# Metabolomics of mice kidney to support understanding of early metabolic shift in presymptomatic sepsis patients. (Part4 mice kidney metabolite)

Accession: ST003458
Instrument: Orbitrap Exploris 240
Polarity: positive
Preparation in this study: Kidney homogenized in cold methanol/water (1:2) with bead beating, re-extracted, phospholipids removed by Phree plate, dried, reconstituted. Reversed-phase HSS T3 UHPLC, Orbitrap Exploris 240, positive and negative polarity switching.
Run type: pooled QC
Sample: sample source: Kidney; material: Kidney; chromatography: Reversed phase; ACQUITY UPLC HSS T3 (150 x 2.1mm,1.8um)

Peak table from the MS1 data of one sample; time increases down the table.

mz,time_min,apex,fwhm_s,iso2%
159.092,6.16,3.9e5,3,-
698.731,6.16,3.6e5,3,-
666.787,6.16,3.4e5,3,-
563.797,6.16,3.2e5,3,-
487.240,6.16,3.2e5,3,-
251.137,6.16,3.1e5,11,-
324.190,6.16,2.8e5,3,-
288.192,6.16,2.6e5,5,-
622.666,6.16,2.4e5,3,-
368.229,6.17,1.6e6,3,-
644.336,6.17,1.5e6,3,-
554.797,6.17,1.1e6,3,-
527.780,6.17,9.9e5,3,-
487.324,6.17,8.0e5,3,-
130.086,6.17,7.0e5,3,-
336.232,6.17,6.8e5,3,-
370.200,6.17,5.9e5,3,-
535.796,6.17,5.1e5,4,-
477.329,6.17,5.0e5,4,-
72.081,6.17,4.7e5,3,-
331.198,6.17,4.6e5,5,-
241.658,6.17,4.2e5,2,-
671.350,6.17,3.7e5,3,-
419.244,6.17,3.6e5,5,-
482.308,6.17,3.1e5,3,-
690.386,6.17,2.6e5,5,-
312.153,6.18,1.0e6,5,-
269.147,6.18,9.3e5,3,-
827.407,6.18,5.4e5,3,-
621.058,6.18,4.3e5,3,-
134.081,6.18,4.3e5,2,-
575.767,6.18,4.1e5,3,-
574.617,6.18,4.1e5,3,-
415.748,6.18,4.1e5,3,-
201.123,6.18,3.9e5,2,-
336.179,6.18,3.6e5,3,-
563.623,6.18,3.6e5,3,-
475.251,6.19,1.1e6,3,-
497.233,6.19,1.0e6,3,-
117.055,6.19,1.0e6,4,-
